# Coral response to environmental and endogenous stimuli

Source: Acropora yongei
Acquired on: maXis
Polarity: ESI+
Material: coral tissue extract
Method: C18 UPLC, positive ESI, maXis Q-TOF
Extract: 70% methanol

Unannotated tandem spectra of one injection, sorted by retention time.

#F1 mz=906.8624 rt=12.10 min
158.9654 33
226.9511 67
227.9520 15
243.9423 15
248.0500 21
294.9341 42
309.1306 13
335.2051 16
362.9232 100
363.9266 24
367.0439 14
422.8787 17
430.9146 91
432.9295 22
477.0109 16
498.9009 41
499.9171 16
503.0805 15
566.8821 51
608.8614 15
624.0752 15
635.8785 14
692.8083 27
695.8867 13
702.3801 16
702.8608 16
818.8058 14
842.8464 19

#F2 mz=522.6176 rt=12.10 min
129.9883 85
135.0096 50
182.1199 65
183.0611 64
185.0103 100
201.9534 58
216.9219 47
223.0912 64
226.9512 88
255.9351 81
271.3241 65
282.3200 69
315.1924 67
320.8709 51
369.0789 72
387.1144 62
389.2475 50
390.1668 58
396.2242 42
432.2279 96
461.2993 64
463.2719 65
486.2657 76
519.2512 54
520.2402 61
520.4263 58
520.5831 67
520.7896 47

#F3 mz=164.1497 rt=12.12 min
91.0543 3
93.0663 3
105.0551 2
105.0748 3
106.0700 4
107.0698 3
107.0842 2
117.0427 3
118.0666 3
119.0580 2
120.0801 19
121.0881 12
122.0859 4
131.0754 3
132.0776 3
133.0892 3
134.0956 53
134.1325 3
135.1035 100
136.1064 7
145.0909 2
146.1018 5
148.1107 18
149.0805 3
149.1199 21
150.1199 5
160.1100 3
162.1324 3

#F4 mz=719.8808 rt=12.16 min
200.9602 16
202.9907 16
216.9257 12
226.9495 100
227.9636 22
242.9279 13
243.9470 25
255.0868 17
260.9238 27
266.9588 18
310.9173 12
310.9612 13
314.0818 15
346.1562 13
353.9006 13
379.9226 17
403.0409 19
443.3935 16
446.8996 16
447.8909 13
451.1631 13
472.9055 15
480.2653 23
499.3223 14
583.8798 13
598.8630 13
608.8590 17
704.6000 13

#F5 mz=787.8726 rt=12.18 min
158.0622 16
158.9643 15
165.0894 15
200.9499 46
204.0441 16
226.9531 100
242.9622 18
243.9421 24
245.0357 12
245.1167 14
255.9299 12
309.9900 18
310.9353 15
336.9346 17
362.9304 45
363.9638 16
375.9137 16
378.9263 15
379.9088 33
409.1571 13
416.3539 13
447.9231 27
515.7585 15
539.8290 14
582.9091 13
587.2850 13
625.8543 14
630.6630 13

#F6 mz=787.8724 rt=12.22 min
158.9659 29
200.9745 15
204.0501 14
226.9516 100
230.9304 15
239.9629 13
243.9433 16
244.9457 13
293.9385 14
294.9365 14
310.9293 28
311.8820 17
336.9251 19
362.9233 20
379.9164 37
380.9355 14
381.1608 14
396.9243 13
414.2902 14
422.8895 17
430.9144 25
446.8963 19
447.0857 15
464.8353 14
498.9008 13
514.8919 13
533.3068 16
608.9143 15

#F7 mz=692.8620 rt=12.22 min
158.9684 37
177.0935 13
200.9529 16
216.9234 39
217.9415 21
218.9229 18
220.9516 13
226.9532 100
243.0091 20
285.9380 13
286.9080 13
289.9092 16
294.9375 13
336.9301 20
352.9010 20
353.9014 13
358.9623 15
359.8943 15
362.9356 22
368.8862 16
404.9198 20
422.3290 20
422.8874 15
460.4605 14
479.0459 13
509.1323 13
543.5399 16
651.1336 17

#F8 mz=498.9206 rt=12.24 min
90.9780 15
158.9648 100
159.9686 8
160.8822 4
161.1928 4
162.8064 3
162.9003 2
174.0871 8
174.9548 5
180.0668 8
215.0338 5
219.1712 3
226.9527 37
227.1384 4
233.0886 6
274.9107 5
294.9373 7
297.0756 7
310.1340 7
351.1847 3
410.2331 5
454.2253 6
458.2594 5
496.3303 5

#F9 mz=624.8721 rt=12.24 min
107.9680 17
158.9694 26
200.9520 43
216.9202 37
218.9238 12
222.9082 11
226.9523 100
230.9273 11
270.0063 13
270.9849 14
284.9897 13
294.9409 21
329.9518 13
336.9420 17
352.9072 15
353.9200 14
354.8978 19
355.0778 10
393.2966 11
404.9096 11
405.2621 10
471.3496 16
478.8584 11
491.4079 10
498.9052 10
607.5251 11
621.4119 13
622.3962 15

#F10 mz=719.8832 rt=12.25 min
107.9618 17
158.9650 23
193.1136 18
200.9490 20
226.9523 100
226.9915 18
228.9506 17
243.9448 29
294.9458 34
309.0345 21
311.1196 16
311.9275 15
326.9114 19
352.9210 20
364.9178 17
366.9088 17
430.9102 22
432.9258 13
435.1233 18
446.3199 15
446.9172 14
447.9088 24
451.6882 16
461.9477 18
504.8393 15
515.7681 16
515.8812 14
567.3369 14

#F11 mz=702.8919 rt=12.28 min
90.9773 5
158.9637 15
160.9677 5
174.9360 4
206.1845 5
216.9216 5
226.9516 100
227.9499 9
256.9496 6
276.9300 4
283.1041 4
294.9371 23
295.9510 5
346.1524 5
362.9271 32
365.1909 4
369.1951 4
430.9093 17
430.9810 8
434.9025 5
435.1806 5
504.4717 5
505.8897 5
542.8661 4
550.9550 4
555.9506 4
566.8619 4
570.8918 4

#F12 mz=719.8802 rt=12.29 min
90.9726 13
107.9719 15
134.9986 11
174.9435 12
216.9257 14
226.9527 100
242.9227 13
243.9399 45
244.9421 12
244.9794 12
270.9791 18
289.0756 13
294.9387 12
298.9061 13
300.9499 16
336.9357 11
362.9273 20
363.9382 12
379.9259 14
395.9209 14
420.8815 11
446.8532 13
446.8995 16
489.3577 11
540.8942 11
648.5651 12
671.6553 13
678.3200 13

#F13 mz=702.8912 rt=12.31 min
135.0051 5
158.9637 11
200.9523 5
226.9512 100
227.9569 10
228.9735 7
231.0016 5
233.1238 6
243.9300 6
252.8752 4
265.1348 5
294.9377 20
311.9223 5
333.2006 4
349.2833 4
360.8972 4
362.9276 28
363.9432 6
364.9272 4
385.1788 5
402.0811 5
430.9144 7
431.9179 9
494.4982 5
566.8911 5
613.3139 4
624.8314 4
634.9708 4

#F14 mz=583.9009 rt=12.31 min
107.9674 19
158.9630 20
159.9663 14
171.9997 17
175.0275 16
200.9503 19
212.0749 12
226.9518 100
227.9477 11
231.1015 11
242.9200 15
243.0977 14
243.9388 38
244.9755 24
265.9521 16
294.9442 15
309.1308 14
311.9258 16
336.9220 22
366.9030 17
392.2966 16
401.1797 17
428.9327 16
446.2209 12
467.3116 16
516.3757 13
554.3777 12
581.3593 27

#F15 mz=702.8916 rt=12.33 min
90.9763 4
158.9627 16
200.9484 6
218.9232 5
226.9510 100
227.9663 7
228.9530 5
265.9819 9
284.9149 6
294.9394 12
295.9336 5
313.2954 4
329.2427 5
362.9255 21
375.9478 6
385.1759 6
430.9094 19
436.8923 4
532.4551 5
542.9258 4
544.8705 7
545.3817 5
570.8627 5
600.8558 6
630.8468 5
642.4261 4
650.8725 6
700.3899 5

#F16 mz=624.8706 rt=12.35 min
90.9724 16
150.1248 16
158.9632 14
172.9801 12
182.0826 12
200.9503 43
216.9216 37
218.9131 23
226.9496 100
233.1212 17
243.9366 10
265.1417 18
286.9472 11
336.9294 20
352.1798 17
352.8860 10
353.9036 12
368.1664 13
377.0286 11
387.2445 12
394.8912 13
401.9301 12
404.9160 16
477.2379 13
532.3536 10
555.4803 16
566.3586 10
621.3830 14

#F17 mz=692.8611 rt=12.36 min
129.9841 16
200.9503 45
207.0967 14
216.9214 100
217.9347 16
218.9299 28
226.7778 15
226.9512 67
228.9618 16
265.9630 17
278.1429 19
284.9247 22
294.9377 22
318.1431 17
337.9367 15
352.9023 38
362.9060 15
362.9460 15
394.8872 15
420.8792 15
421.8983 13
488.9166 17
491.0134 14
522.8318 14
582.1823 14
609.8894 17
612.8172 16
690.6219 19

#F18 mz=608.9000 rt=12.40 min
132.9646 6
132.9875 9
157.0853 7
158.9670 8
174.9624 7
200.9544 100
201.9628 7
202.9624 8
204.1094 8
209.0953 7
226.9501 19
235.1345 7
243.9383 7
252.1583 8
265.9675 10
267.1292 9
268.9444 8
300.0496 8
302.2115 7
336.9280 21
337.0089 7
337.0564 6
351.2512 8
362.9164 8
388.2133 7
404.8969 6
429.1817 7
606.3964 7

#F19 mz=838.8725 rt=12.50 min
158.9637 21
200.9563 9
226.9514 100
270.9767 8
294.9378 45
305.2067 9
336.9183 10
362.9252 45
362.9731 10
363.0790 8
363.9254 13
364.9422 10
430.9135 98
431.9161 24
432.9056 11
490.8668 12
497.8315 10
498.9001 42
530.8611 10
566.8775 27
567.8929 10
631.0598 10
638.8477 9
641.8240 10
699.8348 11
770.5081 10
785.3506 11
793.5593 11

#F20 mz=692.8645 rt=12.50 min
158.9638 15
200.9498 25
201.9590 9
214.9916 14
216.9290 20
217.9460 10
218.9150 17
226.9509 100
227.9583 10
256.9612 11
265.9584 16
270.9744 11
284.9115 14
287.8879 16
294.9406 17
298.9255 15
336.9272 10
337.9287 11
352.9009 10
353.9253 9
354.8956 10
362.9195 14
404.9231 12
408.8813 11
420.8809 17
610.9206 14
689.5225 13
690.6432 11

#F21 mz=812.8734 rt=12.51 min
150.1259 100
151.1259 16
152.1331 19
158.9674 23
226.9504 51
294.9372 21
336.9353 19
340.0465 18
371.0658 14
401.9412 14
404.9110 36
430.9207 25
437.2861 19
448.9320 14
469.9229 14
472.9021 23
473.9047 14
498.8977 17
514.8886 14
539.9267 15
540.8857 67
605.9026 25
608.8773 29
609.7897 15
677.8611 13
693.6519 16
702.8713 14
760.8436 13

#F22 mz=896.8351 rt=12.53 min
158.9619 19
226.9531 100
227.9487 15
265.1165 23
266.9570 16
336.9168 14
341.0509 15
352.9019 21
362.9267 14
378.2750 17
397.1576 17
420.8887 22
472.9033 19
498.8824 15
540.8956 30
558.8500 16
566.8983 20
608.8696 15
623.0495 15
624.8474 21
741.7663 23
744.8724 14
757.7161 16
760.8454 16
761.8399 14
770.7937 17
829.8376 15
842.7927 20

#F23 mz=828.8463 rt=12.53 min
158.9625 38
200.9488 31
226.9510 100
235.1346 16
270.9748 17
288.1630 15
294.9344 17
315.0067 17
336.9235 16
352.8987 26
362.9242 37
363.9258 18
378.2750 14
382.0583 16
404.9258 17
409.1410 15
420.8902 73
430.9130 38
465.2080 17
472.9146 19
488.8816 21
490.8659 16
501.4595 16
519.8615 16
548.8740 16
558.8575 15
570.8923 15
760.9188 16

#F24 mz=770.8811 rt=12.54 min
90.9779 6
135.0558 6
158.9650 20
184.0718 12
226.9508 100
227.9524 10
270.9832 7
294.9348 50
295.1148 5
295.9494 6
352.8925 9
362.9235 35
363.9207 5
364.9306 6
378.9196 9
413.2550 5
430.9113 36
431.9132 5
433.0017 5
483.3645 7
489.9059 6
492.8572 5
499.9204 6
566.8746 6
676.8663 5
706.8541 6
752.1072 6
768.4100 5

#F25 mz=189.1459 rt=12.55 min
91.0576 6
94.0733 10
115.0508 7
134.0943 100
135.0969 27
136.1055 7
144.0998 14
145.0766 11
148.1159 13
149.1218 65
159.0921 10
160.0961 12
161.1033 8
172.1144 12
173.1053 9
174.1119 17
189.1423 9

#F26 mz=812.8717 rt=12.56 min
150.1271 100
150.1586 12
226.9521 27
242.9268 15
270.9751 18
294.9458 14
336.9297 22
341.0563 12
343.1176 13
362.9716 15
379.9152 13
401.9450 29
404.9129 21
460.9229 15
471.1089 14
472.8993 31
481.8649 14
488.9020 14
498.8940 30
537.9030 13
540.8737 21
566.8846 15
608.8724 23
634.8748 16
650.8752 13
676.8670 15
676.9337 12
749.1030 15

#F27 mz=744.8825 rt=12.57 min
158.9636 24
200.9515 100
226.9533 43
243.9387 15
263.1191 19
265.9602 58
270.9745 18
319.9725 21
336.9248 99
347.0136 19
362.7587 18
362.9204 45
378.9074 18
381.2975 18
388.8541 15
404.9119 47
430.9097 28
432.1029 19
447.9110 16
472.9017 19
514.8831 19
570.8884 16
582.8648 17
650.7880 16
656.8741 18
676.8705 15
677.5024 19
685.5970 15

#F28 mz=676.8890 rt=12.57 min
158.9581 16
200.9478 30
226.9505 17
243.9411 11
265.9607 11
268.9521 13
270.9795 15
294.9419 12
295.1691 12
336.9224 100
362.9300 16
363.9081 10
367.0546 11
399.1961 12
399.8643 9
402.8386 13
402.9305 11
404.9181 37
419.1985 15
430.9033 9
446.9052 16
472.8952 20
473.9115 12
499.9063 10
539.2659 10
608.8846 9
609.1401 10
656.8129 9

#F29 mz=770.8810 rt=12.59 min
157.1273 6
158.9648 17
159.9660 6
181.0795 6
183.2229 5
184.0696 5
200.9566 6
226.9526 100
294.8932 6
294.9369 27
310.9322 6
345.0601 6
362.9250 38
363.9295 7
369.8712 5
427.8292 5
430.9140 34
431.9163 8
463.1868 5
488.8969 5
492.3943 6
498.9091 9
514.9526 5
566.8888 5
572.8510 6
590.3591 6
634.8510 6
638.8436 5

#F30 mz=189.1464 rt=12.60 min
91.0502 5
93.0686 13
108.9063 10
120.0764 6
130.0634 7
131.0731 8
132.0661 11
133.0904 8
134.0958 100
135.1000 7
145.1052 8
146.0947 8
148.1101 19
149.1192 54
150.1221 9
151.1237 10
158.0966 7
159.9287 6
160.1071 10
160.1246 8
162.1258 8
172.1173 8
173.1057 10
174.1227 10
175.1330 11
176.1379 11
187.1335 11

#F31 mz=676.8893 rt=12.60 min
90.9743 17
147.0101 18
200.9534 59
226.9508 37
243.9302 26
265.9627 27
266.0432 12
268.9596 16
270.9837 12
294.9391 17
311.9215 15
319.1483 16
335.9966 11
336.9256 100
403.2835 12
404.9144 63
406.9245 12
446.8899 12
469.9098 11
472.9002 23
498.9118 18
536.7981 12
537.9514 11
578.8541 14
608.8916 13
641.4519 15
650.8308 14
674.6534 12

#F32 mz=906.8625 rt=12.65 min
158.9670 8
226.9505 44
227.9603 8
228.9515 9
294.9351 14
362.2732 7
362.9294 63
363.9146 8
391.1330 7
410.8582 8
411.8512 9
430.9089 100
431.8417 7
431.9179 7
442.9837 9
490.8740 7
498.8976 48
499.8967 8
566.8865 27
567.9024 8
567.9384 7
634.8826 12
635.8611 10
702.8637 8
718.8551 8
760.8464 7
772.8993 7
873.8022 7

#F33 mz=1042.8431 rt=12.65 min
129.9856 16
134.9953 15
226.9510 100
227.9464 17
294.9337 14
362.9210 38
423.9296 14
430.9114 42
430.9530 15
431.9161 14
486.9444 15
488.9050 14
493.1208 15
498.8984 37
532.8788 15
566.8864 57
567.0945 19
567.8663 16
605.8968 15
634.8735 77
691.4132 16
702.8513 25
770.8410 23
807.3852 13
838.9364 13
842.7567 16
898.7446 15
906.8231 17

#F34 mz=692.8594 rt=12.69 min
135.0057 22
150.1294 17
158.9598 29
200.9506 47
216.9257 38
217.9381 20
218.9211 15
226.9508 100
265.9566 16
270.9734 15
294.9364 22
306.9231 19
336.9316 22
348.9855 16
350.2656 16
352.9009 39
353.9193 18
354.8980 23
362.9308 18
363.0703 18
366.9023 17
393.3020 16
404.9112 17
406.2377 17
409.1510 15
422.2731 21
554.2321 15
624.2490 17

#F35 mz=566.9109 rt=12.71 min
90.9734 5
158.9626 40
160.9620 3
161.9836 4
164.0800 4
176.9679 4
180.9480 4
209.1058 3
223.1654 4
226.9512 100
226.9841 4
227.0051 5
227.9550 12
228.9582 3
230.9198 3
238.1520 3
258.9077 4
294.9336 8
335.1794 3
345.2370 3
362.9148 4
373.3118 3
406.8998 5
497.2365 4
524.3425 3
532.3615 4
565.3245 4
565.4057 3

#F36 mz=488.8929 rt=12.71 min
122.9038 5
136.1125 13
158.9633 38
172.1112 16
197.0790 15
200.9462 12
216.9224 73
217.9254 7
218.9167 27
225.2095 8
226.9494 100
227.2570 7
227.2840 7
228.9552 10
265.9583 12
286.0303 16
294.9345 14
296.1140 12
313.3049 13
352.1976 19
353.2479 12
355.0418 12
361.0330 11
403.2908 9
419.2929 16
473.3320 11
487.2459 15
487.3594 27

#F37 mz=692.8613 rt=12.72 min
90.9741 19
103.0128 15
135.0033 12
158.9620 23
200.9498 25
216.9213 63
226.9487 100
227.9522 13
228.9492 14
294.9408 23
295.1217 12
297.1012 14
338.9281 16
352.8943 22
353.0983 17
353.9039 16
354.9008 22
362.9299 13
384.3860 14
404.9070 19
405.9199 14
420.8849 22
420.9654 13
421.8874 13
462.8006 16
517.1987 14
557.4883 13
647.7921 16

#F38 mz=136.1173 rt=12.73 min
93.0666 2
94.0637 3
105.0544 3
106.0643 19
107.0690 5
118.0637 3
119.0713 3
120.0804 36
121.0883 100
122.0914 11
122.9661 2
132.0877 2
134.0966 13

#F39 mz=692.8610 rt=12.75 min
90.9745 15
158.9630 17
200.9481 55
216.9206 33
218.9184 18
219.0589 15
226.9519 100
265.9572 17
284.9084 26
285.9296 15
294.9388 12
304.9993 14
324.1853 12
335.1918 17
337.9520 13
352.8969 22
354.0203 13
354.8820 13
362.9125 13
384.3096 13
410.3088 12
475.3060 16
507.2065 15
534.3400 12
587.5593 13
608.9373 18
689.6193 14
690.6127 13

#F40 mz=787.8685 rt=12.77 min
90.9813 24
158.9626 17
184.0793 19
185.9336 15
190.0511 15
190.9245 17
226.9503 100
227.9581 16
242.9322 17
243.9377 35
270.9753 17
294.9289 42
296.9248 17
310.9301 23
312.9512 23
336.9306 25
362.9234 46
397.2211 16
430.9064 27
446.9000 37
447.9004 26
472.9011 21
498.8819 19
514.8905 29
515.8845 16
598.8329 16
784.6720 18
784.8448 17

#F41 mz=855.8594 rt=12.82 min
159.1719 14
200.9440 11
226.9502 100
235.1245 11
243.9486 11
247.0825 11
270.9736 11
294.9439 13
310.9319 13
311.9247 14
315.1502 12
352.8817 11
362.9222 11
378.9098 15
379.9135 23
380.9643 12
430.9255 15
437.1782 13
446.8871 17
485.8973 11
514.8870 29
515.8932 26
552.8793 13
569.5306 11
573.8417 13
715.8837 12
735.9316 13
812.8320 11

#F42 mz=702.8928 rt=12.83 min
135.0056 4
158.9624 15
200.9571 5
226.9519 100
227.9558 4
239.8021 3
268.9375 3
293.0345 3
294.9402 20
295.9510 3
312.1414 3
334.2598 4
346.8675 4
362.9255 16
366.9005 3
368.8664 4
370.9256 4
383.8651 4
423.2816 4
430.9104 8
437.2007 3
462.8926 3
464.8901 4
471.3531 3
488.8912 4
498.9163 3
699.6219 3
700.3433 4

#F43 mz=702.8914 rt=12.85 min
90.9747 4
125.0207 5
158.9648 10
200.9535 4
226.9515 100
227.9544 11
228.9554 3
244.9457 3
294.9395 17
302.1082 4
335.1452 3
336.1807 4
358.8831 3
362.9267 20
363.9315 4
364.9331 3
427.1111 4
428.3047 3
430.9102 12
435.2105 4
439.1386 4
498.9110 3
598.8544 3
624.8349 4
633.5258 3
669.4664 5
699.6075 3
701.3217 3

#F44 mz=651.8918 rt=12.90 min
135.0062 13
138.0641 17
174.9471 12
175.0342 27
175.9570 14
199.1200 12
200.9525 22
226.9531 100
227.9556 13
242.9260 25
243.0221 15
243.9409 35
244.9806 15
265.9640 17
279.0849 12
289.2191 13
336.9262 13
346.1985 16
354.8839 18
362.9290 36
382.0520 13
422.9029 12
425.2758 12
451.2709 13
516.0861 13
532.8716 13
578.5425 12
649.4519 15

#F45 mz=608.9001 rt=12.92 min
132.9901 8
133.1003 8
135.0036 10
158.9626 13
159.9622 9
196.0341 10
197.0748 7
200.9519 100
201.9559 12
218.9210 8
226.9505 15
237.1075 8
242.9502 10
265.9648 11
266.9867 8
269.9704 8
270.9758 9
311.9207 9
336.9254 8
340.3571 7
351.2147 7
378.9112 9
379.2788 7
404.9418 9
430.9226 9
519.3452 8
540.5885 7
606.3945 9

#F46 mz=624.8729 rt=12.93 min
148.9865 13
158.9595 15
200.9557 32
216.9207 22
217.9335 12
218.9222 12
226.9510 100
227.9552 22
229.9335 14
233.1131 13
265.9601 14
282.9943 14
285.9347 13
286.9156 16
292.2385 13
294.9336 29
295.1409 13
336.9308 31
352.8989 28
353.9171 12
354.8940 48
362.9198 28
420.8784 28
421.8998 13
422.8849 14
427.1936 13
489.8900 17
582.8717 13

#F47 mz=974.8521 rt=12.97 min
106.9483 10
158.9636 19
226.9489 36
227.9568 12
237.1092 11
242.9279 11
250.0414 11
270.9835 11
294.9370 41
324.0446 14
336.9419 10
362.9259 36
430.9085 100
495.1048 10
498.8985 30
540.8954 10
555.2779 10
566.8862 42
585.8366 12
586.9692 15
634.8661 55
635.8862 13
679.0851 12
702.8621 32
703.8582 11
711.8322 11
723.2617 10
770.8342 15

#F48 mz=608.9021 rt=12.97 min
130.9910 8
135.0002 10
150.1198 9
158.9631 7
174.9486 10
197.9659 6
200.9523 100
201.9590 6
226.9478 10
227.9598 7
249.1534 10
265.9489 7
266.9657 10
268.9484 12
270.9775 7
280.8875 10
307.0245 13
311.0478 6
326.8917 7
336.9238 19
336.9748 7
337.9290 6
341.0090 6
353.2333 8
370.8783 8
378.9240 8
484.3370 6
543.4348 6

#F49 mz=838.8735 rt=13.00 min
153.0549 10
158.9586 10
173.0765 11
218.9193 9
226.9492 84
227.9516 18
261.0768 12
284.9877 12
294.9347 33
296.9364 11
311.2334 8
362.9235 74
363.9503 12
374.1118 9
421.8925 10
430.9092 100
431.9138 11
434.9128 9
465.2139 11
473.0157 9
498.8085 10
498.8948 22
499.8980 19
525.3589 9
564.9417 10
566.8869 22
619.5388 9
627.0811 9

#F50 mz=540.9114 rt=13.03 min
129.9791 13
132.9913 17
135.0031 26
158.9608 14
191.0628 14
193.0182 13
194.1146 15
198.9523 11
200.9517 100
201.9517 11
202.9584 13
226.9475 29
268.9393 14
270.9698 11
294.9369 12
309.1372 10
324.1478 9
325.1662 11
335.0152 9
336.9374 9
337.1568 13
347.0212 9
403.2784 9
421.2508 9
467.2677 13
475.3990 14
538.5967 9
538.6611 11

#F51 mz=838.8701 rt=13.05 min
135.0011 10
136.1147 12
167.0271 8
173.0842 9
226.9495 100
227.9491 9
253.1057 9
268.9555 11
294.9380 26
333.9522 10
362.9250 82
363.9388 18
364.9251 10
430.9115 98
432.9195 9
437.8641 8
482.0566 9
494.0104 8
498.9040 30
556.8721 8
566.8781 14
571.8827 9
618.8251 8
634.8759 10
702.8587 8
703.8472 8
792.5660 8
834.9077 9
